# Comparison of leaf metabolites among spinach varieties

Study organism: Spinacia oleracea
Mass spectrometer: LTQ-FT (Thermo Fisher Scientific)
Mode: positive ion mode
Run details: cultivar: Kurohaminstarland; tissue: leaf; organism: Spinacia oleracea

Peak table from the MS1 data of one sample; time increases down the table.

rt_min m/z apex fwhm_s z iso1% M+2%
29.57 236.183 2.9e4 13 - - -
29.57 811.918 2.3e4 28 - - -
29.57 811.446 2.1e4 8 - - -
29.57 224.185 1.6e4 56 - - -
29.61 1162.562 4.9e4 9 - - -
29.61 828.473 2.9e4 9 - - -
29.61 611.214 6.0e3 9 - - -
29.64 142.097 2.6e4 9 - - -
29.64 349.578 2.1e4 9 - - -
29.64 394.316 8.7e3 11 - - -
29.68 974.531 4.4e4 11 - - -
29.68 501.144 3.2e4 9 - - -
29.68 699.140 2.0e4 16 - - -
29.68 597.347 1.7e4 7 - - -
29.72 236.184 3.0e4 18 - - -
29.75 377.041 4.0e4 8 - - -
29.75 267.236 4.8e3 14 - - -
29.78 633.399 4.3e4 8 1 48 -
29.78 812.419 8.4e3 20 - - -
29.81 927.494 4.8e4 6 - - -
29.81 1162.518 2.6e4 8 - - -
29.81 1162.185 2.5e4 11 - - -
29.81 504.239 1.9e4 8 - - -
29.81 1156.440 1.1e4 8 - - -
29.85 235.183 5.3e3 28 - - -
29.88 932.762 1.5e4 34 - - -
29.93 378.031 2.1e4 45 - - -
29.93 1146.539 1.7e4 10 - - -
29.93 679.367 1.4e4 8 - - -
29.93 143.118 9.1e3 36 - - -
29.97 669.144 3.8e4 7 - - -
29.97 266.232 2.9e4 32 - - -
29.97 189.017 5.1e3 24 - - -
30.01 236.184 3.2e4 43 - - -
30.01 609.264 1.0e4 14 - - -
30.04 932.780 4.0e4 41 - - -
30.04 377.041 4.0e4 11 - - -
30.04 469.353 2.7e4 23 1 45 -
30.04 933.064 1.8e4 30 - - -
30.08 379.038 3.2e4 59 - - -
30.12 932.637 4.7e4 23 - - -
30.12 932.207 2.8e4 28 - - -
30.12 1087.573 2.6e4 25 3 118 -
30.12 1087.407 2.4e4 14 3 146 -
30.17 142.097 2.3e4 14 - - -
30.17 1088.407 1.3e4 30 - - -
30.24 1145.535 5.2e4 16 1 71 -
30.24 1013.493 2.7e4 12 - - -
30.24 609.299 6.4e3 21 - - -
30.24 189.018 4.5e3 14 - - -
30.28 932.923 3.0e4 35 - - -
30.28 810.935 7.8e3 38 - - -
30.31 699.155 5.0e4 11 - - -
30.31 439.355 3.7e4 16 - - -
30.31 266.232 3.2e4 18 - - -
30.31 188.019 1.0e4 34 - - -
30.31 932.616 6.1e3 16 - - -
30.35 609.261 1.3e4 77 - - -
30.40 198.185 1.3e4 28 - - -
30.40 793.417 9.8e3 20 - - -
30.43 394.325 1.1e4 22 - - -
30.46 517.716 4.3e4 26 2 55 -
30.46 541.280 2.0e4 44 - - -
30.46 955.953 1.9e4 17 - - -
30.46 793.383 1.8e4 13 - - -
30.46 793.365 1.7e4 22 1 33 -
30.46 972.428 1.4e4 26 1 57 92
30.46 439.346 1.1e4 16 - - -
30.50 972.980 2.2e4 14 - - -
30.53 142.097 2.5e4 36 - - -
30.53 394.330 1.1e4 22 - - -
30.53 1120.727 8.7e3 79 - - -
30.53 239.212 5.5e3 39 - - -
30.53 361.091 4.5e3 13 - - -
30.58 249.206 1.4e4 11 - - -
30.58 280.248 7.5e3 27 - - -
30.68 236.184 3.5e4 27 - - -
30.68 391.284 9.2e3 79 - - -
30.68 380.023 6.1e3 64 - - -
30.71 440.350 5.7e3 19 - - -
30.71 359.075 5.1e3 27 - - -
30.74 633.398 4.9e4 9 - - -
30.74 932.922 1.7e4 17 - - -
30.82 266.232 3.5e4 19 - - -
30.82 142.097 1.9e4 19 - - -
30.82 609.263 1.5e4 25 - - -
30.82 224.185 1.3e4 44 - - -
30.86 611.286 2.3e4 547 - - -
30.86 304.641 8.8e3 207 - - -
30.93 692.677 1.8e4 12 - - -
31.00 378.031 1.7e4 29 - - -
31.00 1211.429 1.3e4 25 - - -
31.03 970.147 2.3e4 45 - - -
31.03 1139.649 9.5e3 18 - - -
31.06 969.947 4.0e4 38 - - -
31.06 808.107 1.5e4 16 - - -
31.06 807.921 1.2e4 31 - - -
31.06 808.142 6.8e3 38 - - -
31.10 969.747 5.5e4 43 - - -
31.10 377.041 4.8e4 39 - - -
